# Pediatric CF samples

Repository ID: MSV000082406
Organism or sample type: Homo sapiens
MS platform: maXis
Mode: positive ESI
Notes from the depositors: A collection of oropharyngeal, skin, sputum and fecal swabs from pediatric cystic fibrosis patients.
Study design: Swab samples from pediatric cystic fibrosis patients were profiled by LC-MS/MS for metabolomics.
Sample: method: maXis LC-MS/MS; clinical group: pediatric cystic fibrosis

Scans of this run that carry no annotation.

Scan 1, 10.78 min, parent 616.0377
89.079 ... 56, 99.064 ... 74, 113.083 ... 97, 133.114 ... 348, 144.108 ... 111, 149.129 ... 511, 150.131 ... 61, 163.147 ... 87, 166.126 ... 213, 175.136 ... 84, 177.150 ... 260, 188.143 ... 243, 210.161 ... 166, 221.184 ... 128, 232.179 ... 97, 247.149 ... 67, 249.165 ... 1000, 250.168 ... 164, 254.196 ... 71, 265.222 ... 55, 283.235 ... 195, 293.200 ... 999, 294.204 ... 173, 391.278 ... 107, 392.282 ... 74, 419.260 ... 78, 513.502 ... 633, 514.507 ... 246, 523.383 ... 119, 525.398 ... 132, 557.536 ... 141, 558.542 ... 108, 567.418 ... 323, 568.422 ... 99, 569.434 ... 148, 611.456 ... 109

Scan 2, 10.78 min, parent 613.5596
89.079 ... 63, 113.085 ... 53, 133.114 ... 299, 144.107 ... 139, 145.083 ... 58, 149.128 ... 637, 150.131 ... 67, 163.147 ... 72, 166.125 ... 244, 175.137 ... 68, 177.149 ... 319, 188.142 ... 146, 210.161 ... 86, 221.185 ... 154, 232.176 ... 70, 247.151 ... 97, 249.165 ... 928, 250.168 ... 165, 283.235 ... 133, 293.200 ... 1000, 294.204 ... 180, 391.277 ... 122, 391.783 ... 75, 392.283 ... 64, 419.257 ... 67, 481.368 ... 105, 513.502 ... 658, 514.506 ... 187, 523.387 ... 114, 525.399 ... 107, 557.538 ... 212, 558.537 ... 87, 567.419 ... 285, 569.436 ... 103, 607.515 ... 65, 611.453 ... 87

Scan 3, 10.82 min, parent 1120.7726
89.061 ... 29, 131.069 ... 28, 133.085 ... 144, 145.050 ... 74, 175.098 ... 74, 177.112 ... 107, 179.103 ... 32, 189.074 ... 63, 219.122 ... 30, 221.136 ... 36, 233.102 ... 122, 277.128 ... 72, 309.192 ... 39, 319.139 ... 30, 321.151 ... 80, 409.203 ... 31, 441.263 ... 26, 453.225 ... 33, 513.389 ... 85, 514.398 ... 33, 557.422 ... 531, 558.423 ... 195, 567.301 ... 40, 585.311 ... 38, 601.447 ... 76, 645.474 ... 28, 646.470 ... 33, 673.371 ... 163, 674.362 ... 49, 689.490 ... 61, 690.494 ... 32, 733.522 ... 31, 1103.739 ... 98, 1104.739 ... 62, 1105.755 ... 34, 1120.772 ... 1000

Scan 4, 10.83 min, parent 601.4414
133.088 ... 31, 315.155 ... 65, 317.171 ... 1000, 318.173 ... 157, 319.181 ... 45, 321.244 ... 35, 323.190 ... 33, 395.365 ... 49, 411.360 ... 36, 599.428 ... 75, 599.477 ... 46

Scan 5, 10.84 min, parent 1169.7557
89.059 ... 61, 159.043 ... 46, 177.116 ... 101, 188.103 ... 55, 189.074 ... 61, 233.106 ... 53, 250.167 ... 48, 283.150 ... 35, 291.215 ... 40, 299.717 ... 63, 407.267 ... 49, 409.209 ... 50, 530.324 ... 61, 557.428 ... 171, 559.422 ... 44, 575.307 ... 38, 601.464 ... 38, 662.909 ... 57, 728.450 ... 66, 752.355 ... 50, 772.989 ... 61, 789.389 ... 50, 822.314 ... 54, 857.193 ... 35, 892.526 ... 47, 955.651 ... 49, 1149.766 ... 42, 1164.806 ... 139, 1165.308 ... 36, 1165.809 ... 253, 1166.784 ... 100, 1169.751 ... 1000

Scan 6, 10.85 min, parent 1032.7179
89.061 ... 59, 133.087 ... 140, 177.111 ... 164, 189.078 ... 81, 215.087 ... 33, 221.136 ... 76, 233.101 ... 155, 249.111 ... 24, 265.168 ... 38, 275.118 ... 25, 277.125 ... 153, 293.135 ... 26, 321.151 ... 24, 365.178 ... 78, 366.189 ... 32, 409.202 ... 45, 410.209 ... 34, 441.272 ... 27, 497.260 ... 29, 513.392 ... 135, 514.396 ... 75, 557.417 ... 560, 558.423 ... 241, 585.310 ... 229, 586.315 ... 96, 601.438 ... 109, 602.454 ... 57, 645.467 ... 64, 646.469 ... 39, 689.501 ... 50, 733.537 ... 30, 1015.688 ... 160, 1016.681 ... 102, 1017.683 ... 30, 1030.709 ... 28, 1032.716 ... 1000

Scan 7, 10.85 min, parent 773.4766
89.060 ... 96, 117.094 ... 162, 133.084 ... 121, 144.075 ... 114, 149.095 ... 97, 165.089 ... 158, 177.114 ... 191, 188.102 ... 174, 210.118 ... 186, 232.126 ... 224, 249.113 ... 422, 276.154 ... 213, 283.168 ... 112, 293.137 ... 298, 294.139 ... 99, 370.189 ... 100, 513.394 ... 1000, 514.399 ... 505, 515.400 ... 200, 557.419 ... 534, 558.421 ... 205, 701.423 ... 106, 706.423 ... 133, 707.433 ... 94, 745.428 ... 303, 761.487 ... 110, 762.488 ... 207, 769.611 ... 461, 769.995 ... 750, 770.498 ... 726, 770.609 ... 521, 770.997 ... 929, 771.501 ... 591, 771.612 ... 257, 771.969 ... 239, 773.481 ... 974

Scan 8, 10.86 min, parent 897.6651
99.081 ... 290, 101.098 ... 218, 117.090 ... 599, 133.084 ... 271, 157.124 ... 316, 159.142 ... 238, 175.134 ... 840, 186.121 ... 482, 215.144 ... 272, 233.172 ... 715, 244.163 ... 480, 251.182 ... 311, 270.709 ... 206, 273.192 ... 360, 291.217 ... 444, 302.215 ... 248, 307.260 ... 514, 331.207 ... 404, 349.255 ... 269, 357.768 ... 317, 447.290 ... 504, 505.330 ... 433, 513.391 ... 599, 557.418 ... 591, 563.382 ... 260, 564.378 ... 210, 599.452 ... 205, 601.441 ... 251, 621.411 ... 205, 675.894 ... 231, 679.464 ... 360, 738.502 ... 205, 764.568 ... 277, 894.723 ... 965, 895.735 ... 762, 897.661 ... 1000

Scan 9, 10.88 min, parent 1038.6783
89.061 ... 21, 99.046 ... 33, 133.081 ... 32, 137.124 ... 15, 145.049 ... 29, 166.089 ... 17, 171.068 ... 21, 175.126 ... 18, 177.113 ... 18, 178.114 ... 20, 247.090 ... 15, 250.119 ... 19, 322.154 ... 26, 452.762 ... 16, 453.325 ... 18, 514.396 ... 19, 557.426 ... 30, 558.422 ... 40, 559.421 ... 48, 561.729 ... 20, 586.315 ... 34, 602.450 ... 18, 603.442 ... 28, 607.468 ... 22, 621.003 ... 19, 647.469 ... 21, 691.521 ... 16, 1016.706 ... 17, 1017.696 ... 23, 1033.728 ... 40, 1034.734 ... 145, 1035.727 ... 79, 1036.646 ... 55, 1036.733 ... 32, 1037.130 ... 42, 1038.680 ... 1000

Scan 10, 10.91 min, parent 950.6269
87.045 ... 23, 133.085 ... 39, 145.047 ... 15, 164.113 ... 12, 166.093 ... 11, 177.113 ... 17, 188.104 ... 26, 189.079 ... 19, 233.103 ... 25, 234.106 ... 24, 276.164 ... 12, 277.131 ... 16, 278.129 ... 12, 309.199 ... 12, 365.135 ... 20, 366.172 ... 14, 391.262 ... 17, 498.265 ... 16, 499.260 ... 16, 513.396 ... 17, 514.399 ... 22, 515.397 ... 18, 557.427 ... 19, 558.444 ... 14, 559.423 ... 42, 733.543 ... 12, 862.578 ... 11, 946.673 ... 37, 947.108 ... 17, 947.609 ... 23, 947.671 ... 39, 948.081 ... 16, 948.587 ... 168, 948.735 ... 16, 949.081 ... 122, 950.627 ... 1000

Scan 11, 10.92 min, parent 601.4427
317.171 ... 543, 318.173 ... 134, 319.185 ... 94, 319.223 ... 42, 321.232 ... 35, 411.360 ... 1000, 412.365 ... 340, 413.364 ... 51, 601.439 ... 184

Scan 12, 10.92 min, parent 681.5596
89.061 ... 27, 99.047 ... 22, 111.118 ... 25, 149.095 ... 137, 163.111 ... 35, 166.100 ... 23, 175.093 ... 32, 175.107 ... 39, 177.115 ... 52, 221.134 ... 52, 243.098 ... 21, 249.108 ... 81, 261.121 ... 25, 265.107 ... 23, 265.162 ... 22, 283.263 ... 26, 284.265 ... 108, 285.268 ... 32, 293.135 ... 54, 294.142 ... 79, 337.099 ... 150, 338.109 ... 46, 365.134 ... 294, 366.143 ... 73, 401.232 ... 28, 513.400 ... 41, 515.397 ... 23, 525.283 ... 20, 557.413 ... 36, 558.429 ... 36, 643.426 ... 39, 678.532 ... 30, 678.581 ... 24, 679.441 ... 23, 679.542 ... 445, 681.561 ... 1000
